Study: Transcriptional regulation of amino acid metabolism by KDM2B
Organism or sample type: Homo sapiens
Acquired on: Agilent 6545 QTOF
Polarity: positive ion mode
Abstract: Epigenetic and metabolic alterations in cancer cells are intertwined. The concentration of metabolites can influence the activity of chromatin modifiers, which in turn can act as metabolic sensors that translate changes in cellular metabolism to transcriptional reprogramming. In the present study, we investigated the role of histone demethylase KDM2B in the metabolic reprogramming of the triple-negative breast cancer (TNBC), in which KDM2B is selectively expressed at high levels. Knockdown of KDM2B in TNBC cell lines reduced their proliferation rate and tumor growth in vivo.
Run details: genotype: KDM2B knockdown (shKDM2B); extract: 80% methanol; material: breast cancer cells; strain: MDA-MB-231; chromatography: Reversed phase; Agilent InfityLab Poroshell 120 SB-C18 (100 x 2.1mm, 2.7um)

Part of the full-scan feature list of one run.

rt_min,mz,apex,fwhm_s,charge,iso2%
1.96,252.0970,1.6e5,5,-,-
1.97,274.9712,3.0e5,8,-,-
1.97,197.0053,2.0e5,5,-,-
1.97,158.0922,2.0e5,3,-,-
1.97,478.0298,1.6e5,4,-,-
1.99,260.9926,8.5e5,8,-,-
1.99,250.0375,8.5e5,7,1,-
1.99,139.0500,7.5e5,5,-,-
1.99,246.0280,2.5e5,7,-,-
1.99,262.0007,2.0e5,8,-,-
2.00,348.0695,2.3e5,7,-,-
2.00,89.0793,2.1e5,38,-,-
2.00,437.1323,1.7e5,4,-,-
2.01,184.0576,1.1e6,3,-,-
2.01,446.0831,4.2e5,9,1,-
2.01,178.0858,3.0e5,6,-,-
2.02,208.0634,7.5e5,5,-,-
2.02,144.0653,6.0e5,10,-,-
2.02,207.1332,1.5e5,4,-,-
2.03,323.0902,3.2e5,5,-,-
2.03,464.3730,2.0e5,13,-,-
2.04,380.1120,6.1e5,6,1,-
2.04,181.0524,3.8e5,4,-,-
2.04,297.1074,3.0e5,5,-,-
2.06,248.1490,4.3e5,4,-,-
2.06,139.0863,1.8e5,22,-,-
2.06,490.2245,1.6e5,3,-,-
2.07,338.1005,7.8e5,5,-,-
2.07,184.0727,6.9e5,7,-,-
2.07,326.0557,5.4e5,6,2,-
2.07,667.0767,3.7e5,5,1,33
2.07,666.0699,3.4e5,6,-,-
2.07,587.0360,3.3e5,6,2,-
2.07,484.1154,2.0e5,5,-,-
2.07,651.1088,1.8e5,6,-,-
2.08,148.0601,1.3e6,6,-,-
2.08,228.0266,8.8e5,6,1,10
2.08,334.0424,5.1e5,6,2,-
2.08,919.2331,4.6e5,4,2,-
2.08,340.0801,4.2e5,5,-,-
2.08,333.5373,3.2e5,5,-,-
2.08,199.1800,2.9e5,73,-,-
2.08,324.0857,2.7e5,5,-,-
2.08,335.0421,2.7e5,6,2,-
2.08,322.1065,2.6e5,4,-,-
2.08,310.0857,2.6e5,4,-,-
2.08,339.0562,2.2e5,5,-,-
2.08,306.1298,2.1e5,5,-,-
2.08,115.0754,1.9e5,12,-,-
2.08,251.1229,1.7e5,6,-,-
2.08,275.5666,1.5e5,4,-,-
2.09,379.1337,4.1e5,4,-,-
2.09,294.1811,3.0e5,3,-,-
2.09,639.6146,2.7e5,5,2,-
2.09,276.1182,2.7e5,6,-,-
2.09,265.1110,1.8e5,25,-,-
2.09,930.2257,1.5e5,4,-,-
2.10,429.1175,1.2e6,3,2,-
2.10,364.1159,2.9e5,5,-,-
2.10,315.0797,2.1e5,6,2,-
2.11,269.1605,3.3e5,4,1,-
2.11,104.0708,3.1e5,4,-,-
2.11,456.1209,1.7e5,3,-,-
2.11,206.0475,1.5e5,12,-,-
2.12,237.0896,2.6e5,4,-,-
2.12,232.0244,2.6e5,5,-,-
2.12,221.0946,1.9e5,3,-,-
2.14,120.9808,3.6e5,9,-,-
2.14,134.0807,2.0e5,6,-,-
2.14,106.0863,1.7e5,4,-,-
2.15,267.1447,1.4e6,3,-,-
2.15,277.0848,4.9e5,5,1,-
2.15,295.0955,4.1e5,4,1,-
2.15,194.1170,4.1e5,26,-,-
2.15,301.0514,3.7e5,5,-,-
2.15,348.1392,3.3e5,5,1,-
2.15,115.0390,2.4e5,10,-,-
2.16,344.0584,1.5e6,3,-,-
2.16,371.1436,1.2e6,3,1,-
2.16,304.0658,3.3e5,5,-,-
2.17,437.1322,9.1e5,5,1,-
2.17,248.0312,7.2e5,4,-,-
2.17,280.0571,1.8e5,6,-,-
2.17,426.1503,1.6e5,3,-,-
2.18,342.0726,4.5e5,4,-,-
2.18,249.0532,2.5e5,6,-,-
2.19,121.0648,9.3e5,4,-,-
2.19,385.1361,9.3e5,4,1,-
2.19,266.0333,4.4e5,5,-,-
2.19,109.0650,3.8e5,5,-,-
2.19,313.0233,3.4e5,6,-,-
2.19,689.0773,3.0e5,6,-,-
2.19,94.0417,2.4e5,3,-,-
2.19,279.1002,2.2e5,7,-,-
2.19,232.1285,1.9e5,3,-,-
2.21,185.1641,1.0e6,6,1,-
2.21,220.0367,5.3e5,5,-,-
2.21,282.0052,4.7e5,6,-,-
2.21,107.0491,4.2e5,6,-,-
2.21,227.1385,3.6e5,6,-,-
